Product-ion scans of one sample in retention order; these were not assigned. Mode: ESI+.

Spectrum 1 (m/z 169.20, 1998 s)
msms <- data.frame(mz = c(109.35, 123.29, 151.14, 141.20, 109.81, 110.34, 125.39, 152.13, 123.74, 127.11, 150.16, 168.94, 151.60, 124.20, 122.43, 113.28),
  intensity = c(999, 315, 282, 120, 100, 56, 42, 34, 34, 33, 32, 31, 28, 24, 24, 23))

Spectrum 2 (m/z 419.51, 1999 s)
msms <- data.frame(mz = c(345.08, 271.07, 401.15, 211.05, 419.22, 373.18, 287.03, 137.18, 344.19, 123.25, 239.05, 272.10, 376.10, 383.09, 195.16, 359.42, 153.11, 197.08, 341.29, 181.05, 256.11, 255.10, 280.97, 365.21, 213.17, 260.94, 179.15, 265.14),
  intensity = c(999, 892, 641, 367, 340, 333, 308, 242, 239, 238, 214, 213, 211, 181, 180, 178, 171, 166, 163, 160, 156, 147, 145, 144, 140, 130, 121, 116))

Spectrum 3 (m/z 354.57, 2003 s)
msms <- data.frame(mz = c(331.31, 354.34, 335.23, 313.28, 331.76, 295.26, 332.26, 336.22, 235.13, 354.72, 332.79, 277.25, 314.19, 179.06, 279.26, 267.14, 261.20, 253.17, 293.31, 193.10, 280.95, 139.18, 294.06, 185.32, 195.05, 129.34, 264.95, 337.25),
  intensity = c(999, 451, 183, 182, 124, 109, 97, 86, 79, 68, 67, 67, 62, 60, 60, 59, 58, 53, 50, 44, 44, 43, 39, 38, 38, 37, 37, 36))

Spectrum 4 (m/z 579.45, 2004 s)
msms <- data.frame(mz = c(371.19, 505.30, 357.12, 211.04, 544.29, 255.15, 267.11, 298.17, 331.07, 181.03, 525.22, 271.09, 243.11, 283.06, 547.21, 543.35, 561.24, 209.05, 388.17, 253.07, 299.08, 221.07, 433.07, 339.25, 329.07, 419.12, 285.16, 279.10),
  intensity = c(999, 798, 798, 637, 614, 584, 515, 466, 458, 421, 406, 385, 361, 357, 356, 353, 347, 336, 311, 309, 307, 302, 291, 291, 278, 278, 271, 264))

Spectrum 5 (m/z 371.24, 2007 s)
msms <- data.frame(mz = c(287.07, 211.04, 339.09, 297.07, 207.07, 283.15, 222.95, 208.82, 287.55, 211.51, 339.53, 297.54, 207.54),
  intensity = c(999, 786, 590, 474, 412, 362, 164, 79, 60, 52, 41, 27, 26))

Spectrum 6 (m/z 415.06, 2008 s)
msms <- data.frame(mz = c(208.99, 255.07, 383.17, 223.06, 397.29, 211.11, 266.98, 378.33, 182.95, 283.12, 195.08, 241.17, 315.20, 196.03, 235.18, 327.19, 255.51, 379.18, 251.07, 329.10, 340.15, 301.20, 396.13, 365.20, 270.05, 295.20, 326.27, 345.09),
  intensity = c(999, 977, 445, 380, 367, 314, 278, 272, 260, 260, 221, 217, 187, 178, 176, 166, 157, 149, 147, 147, 145, 134, 134, 134, 133, 131, 130, 128))

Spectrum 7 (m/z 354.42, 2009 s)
msms <- data.frame(mz = c(331.28, 354.21, 335.21, 336.17, 209.06, 332.28, 318.20, 211.19, 123.28, 331.70, 296.23, 225.10, 337.03, 277.30, 181.18, 295.26, 255.07, 252.07, 254.19, 354.58, 84.57, 193.07, 267.18, 97.57, 266.04, 307.06, 221.20, 151.19),
  intensity = c(999, 455, 425, 252, 149, 115, 113, 109, 104, 95, 83, 79, 79, 74, 71, 68, 65, 65, 64, 63, 63, 57, 55, 52, 50, 50, 49, 49))

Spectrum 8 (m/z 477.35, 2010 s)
msms <- data.frame(mz = c(211.07, 253.18, 195.16, 197.19, 237.20, 363.95, 457.82, 403.20, 329.19, 162.95, 178.97, 431.08, 221.07, 318.07, 258.17, 227.03, 385.07, 426.08, 379.20, 139.19, 340.95, 231.07, 339.20, 264.19, 272.07, 182.20, 267.41, 459.38),
  intensity = c(999, 918, 898, 719, 661, 587, 544, 516, 503, 488, 478, 468, 448, 403, 389, 388, 382, 376, 357, 333, 330, 328, 317, 314, 305, 302, 292, 289))

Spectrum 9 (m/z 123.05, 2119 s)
msms <- data.frame(mz = c(123.30, 95.57, 81.94, 96.02),
  intensity = c(999, 10, 1, 1))

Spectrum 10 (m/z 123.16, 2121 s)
msms <- data.frame(mz = c(123.28, 95.49, 95.88),
  intensity = c(999, 13, 2))

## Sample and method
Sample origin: Heteropterys umbellata
Instrument: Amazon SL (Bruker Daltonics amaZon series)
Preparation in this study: Dried plant material extracted with 80% ethanol. Phenomenex C18 Luna column (250x4.6 mm, 5 um), Bruker Amazon SL ion trap, ESI positive, MRM with diclofenac internal standard.
Study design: Stems (bark) and leaves of Heteropterys umbellata collected in two Brazilian states were extracted and analysed by LC-MS/MS in MRM mode to quantify isolated compounds. Runs also cover method validation: linearity, recovery and blanks.
Extract: 80% ethanol
Material: leaves
Method: LC-MS/MS MRM positive mode, ion trap
Dataset: Quantification and validation (MRM) of analysis - compounds isolated from Heteropterys umbellata (Malpighiaceae)
